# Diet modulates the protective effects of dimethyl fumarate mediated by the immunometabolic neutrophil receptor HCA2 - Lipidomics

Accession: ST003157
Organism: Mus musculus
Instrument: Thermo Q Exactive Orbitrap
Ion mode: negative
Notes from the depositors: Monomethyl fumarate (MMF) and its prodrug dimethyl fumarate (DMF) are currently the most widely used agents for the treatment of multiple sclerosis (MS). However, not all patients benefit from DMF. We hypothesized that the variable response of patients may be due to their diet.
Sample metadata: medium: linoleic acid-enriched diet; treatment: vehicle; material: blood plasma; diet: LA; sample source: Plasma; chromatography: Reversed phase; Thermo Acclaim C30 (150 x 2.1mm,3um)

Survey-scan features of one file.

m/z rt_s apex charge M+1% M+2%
784.551 495 8.1e5 1 43 -
1004.508 495 8.0e5 1 61 -
845.519 495 4.2e5 - - -
856.533 495 3.9e5 - - -
1624.076 495 3.7e5 - - -
1693.069 495 3.3e5 - - -
1140.483 495 2.6e5 - - -
1786.069 495 2.4e5 1 83 -
724.529 495 1.5e5 - - -
1854.057 495 1.4e5 1 100 -
715.502 495 1.4e5 - - -
846.529 498 9.5e5 1 46 -
1221.781 498 6.8e5 1 68 -
1544.093 498 1.9e5 1 93 -
1570.104 498 1.3e5 - - -
1638.093 498 1.2e5 - - -
1674.095 501 6.5e5 1 98 -
1792.094 501 6.3e5 - - -
1054.523 501 5.6e5 1 51 -
1794.103 501 4.9e5 1 51 -
1700.110 501 4.5e5 1 80 -
1595.108 501 3.8e5 - - -
810.566 501 3.6e5 - - -
1597.122 501 3.5e5 - - -
1743.083 501 3.4e5 - - -
1571.105 501 3.0e5 1 99 -
1861.081 501 2.5e5 - - -
2482.657 501 2.3e5 - - -
1759.095 501 1.4e5 - - -
2463.675 504 1.0e6 1 80 -
761.583 504 1.0e6 1 44 -
1632.120 504 8.1e5 1 120 100
1689.099 504 7.9e5 1 93 47
1503.110 504 7.8e5 1 114 -
689.497 504 4.4e5 - - -
780.518 504 4.1e5 - - -
2310.673 504 3.1e5 1 75 -
1757.086 504 2.4e5 - - -
2440.671 504 2.3e5 - - -
1518.121 508 8.6e5 1 88 -
791.591 508 7.0e5 - - -
688.493 508 5.8e5 - - -
1529.128 508 5.0e5 1 113 -
840.532 508 4.6e5 1 72 52
737.539 508 3.8e5 - - -
867.547 508 3.3e5 - - -
791.484 508 2.9e5 - - -
2431.654 508 2.1e5 - - -
2455.659 508 1.9e5 1 96 -
558.461 508 1.7e5 - - -
2475.636 508 1.2e5 - - -
1522.086 512 6.1e5 - - -
745.503 512 5.7e5 - - -
1750.120 512 5.5e5 1 95 -
746.501 512 5.4e5 - - -
1625.077 512 4.7e5 - - -
1647.127 512 4.2e5 1 129 -
890.592 512 3.8e5 - - -
2387.689 512 3.7e5 - - -
920.604 512 3.3e5 1 53 -
1521.086 512 3.3e5 - - -
2522.658 512 1.6e5 - - -
786.561 512 1.4e5 - - -
818.517 516 8.1e5 1 42 -
1651.094 516 4.3e5 1 66 -
1012.550 516 3.8e5 1 42 -
764.549 516 2.8e5 - - -
795.559 516 1.4e5 - - -
909.550 520 7.2e5 1 66 -
836.581 520 4.0e5 - - -
978.522 520 1.8e5 - - -
1424.825 523 9.0e5 1 71 -
902.592 523 6.6e5 1 50 -
659.513 523 5.9e5 - - -
717.472 523 4.1e5 - - -
1602.088 523 2.8e5 - - -
713.560 527 9.0e5 - - -
1564.199 527 7.8e5 1 89 44
2315.659 527 7.5e5 1 121 -
673.505 527 6.9e5 - - -
1532.084 527 5.8e5 1 95 -
2457.655 530 9.5e5 - - -
2459.665 530 8.7e5 - - -
2407.648 530 5.3e5 1 170 -
1632.116 530 4.8e5 - - -
962.534 530 3.8e5 - - -
1744.096 530 3.5e5 1 117 -
629.515 534 9.4e5 - - -
675.518 534 6.0e5 - - -
896.602 538 9.5e5 - - -
2435.669 538 5.7e5 - - -
1498.104 542 7.2e5 1 97 48
1502.119 542 6.1e5 - - -
2292.658 542 5.3e5 - - -
801.960 545 8.3e5 - - -
689.561 545 6.3e5 - - -
1507.147 545 6.2e5 - - -
2376.654 545 6.0e5 - - -
1606.153 545 3.9e5 - - -
2374.652 545 3.8e5 - - -
819.584 545 3.5e5 - - -
2331.681 545 3.3e5 1 133 85
257.629 545 2.9e5 - - -
671.467 545 2.8e5 - - -
509.457 549 8.0e5 - - -
819.550 549 7.4e5 1 67 -
794.532 549 6.4e5 - - -
557.457 549 5.6e5 - - -
2723.473 549 5.0e5 - - -
260.415 549 2.3e5 - - -
2309.666 549 2.0e5 - - -
2454.664 549 1.7e5 - - -
810.525 552 9.9e5 - - -
1643.113 552 8.7e5 1 124 -
2411.674 552 8.6e5 1 114 103
828.511 552 8.6e5 - - -
343.994 552 8.0e5 - - -
848.546 552 6.0e5 - - -
559.473 552 5.7e5 - - -
1600.153 552 5.3e5 - - -
834.564 552 4.7e5 - - -
1668.120 552 3.6e5 - - -
2401.665 552 3.4e5 1 113 -
2437.688 556 8.4e5 1 130 102
293.176 556 5.6e5 - - -
818.546 556 4.7e5 - - -
771.564 556 4.7e5 - - -
2279.637 556 4.6e5 - - -
2307.661 556 4.1e5 - - -
1525.095 556 3.9e5 - - -
2464.712 560 4.7e5 - - -
361.163 560 4.6e5 - - -
2377.658 560 3.9e5 - - -
2506.682 560 3.8e5 - - -
1572.115 560 2.6e5 1 108 -
2436.680 560 2.3e5 - - -
832.511 564 1.0e6 - - -
761.583 564 9.6e5 - - -
1548.101 564 8.7e5 1 102 53
1722.111 564 6.8e5 1 95 -
1697.099 564 3.4e5 - - -
873.555 564 3.3e5 - - -
1624.152 567 7.7e5 1 70 -
2407.716 567 2.7e5 - - -
1674.167 571 8.4e5 1 47 -
2388.744 571 7.8e5 1 123 -
841.630 571 6.5e5 - - -
2432.728 571 4.0e5 1 87 -
1679.130 571 4.0e5 - - -
2487.696 571 2.8e5 1 92 -
988.553 571 2.7e5 - - -
1648.162 571 2.5e5 - - -
2382.710 571 1.9e5 1 140 71
2445.722 574 1.0e6 1 99 81
843.594 574 9.1e5 - - -
2419.716 574 8.6e5 1 90 -
1704.141 574 7.2e5 1 119 -
1499.087 574 5.6e5 - - -
896.602 574 5.0e5 - - -
2500.690 574 4.6e5 1 126 -
1598.137 574 4.5e5 1 85 -
2428.685 574 4.4e5 1 59 -
2451.700 574 3.0e5 - - -
2495.670 574 2.2e5 - - -
2535.699 574 2.1e5 - - -
1711.100 574 1.9e5 1 106 -
2461.694 574 1.5e5 1 125 -
2555.667 578 8.2e5 1 161 -
1794.087 578 8.1e5 1 121 74
1574.136 578 7.7e5 1 105 50
911.564 578 7.2e5 - - -
1631.104 578 7.1e5 - - -
2581.670 578 6.6e5 1 122 -
2578.652 578 5.4e5 1 119 -
1761.114 578 5.0e5 1 128 -
1686.169 578 3.9e5 1 109 -
985.472 578 3.9e5 - - -
2491.717 578 3.8e5 - - -
2426.689 578 3.4e5 - - -
2602.657 578 3.4e5 1 113 95
2513.709 578 3.0e5 1 113 -
1632.201 578 3.0e5 - - -
858.546 578 2.0e5 - - -
2519.678 578 1.9e5 1 175 -
819.579 582 7.2e5 - - -
1531.093 582 3.0e5 - - -
892.608 582 2.7e5 - - -
2544.675 582 2.5e5 1 127 -
1788.138 582 2.5e5 - - -
2606.686 582 2.5e5 - - -
1633.112 582 2.1e5 - - -
2471.735 582 2.0e5 1 103 -
946.579 586 7.3e5 1 58 -
1600.152 586 5.1e5 1 104 -
1021.525 586 4.9e5 1 63 -
1730.155 586 3.9e5 1 91 -
676.529 586 3.8e5 - - -
1805.101 586 3.7e5 1 100 69
1658.130 586 2.9e5 - - -
1831.117 586 2.6e5 1 70 43
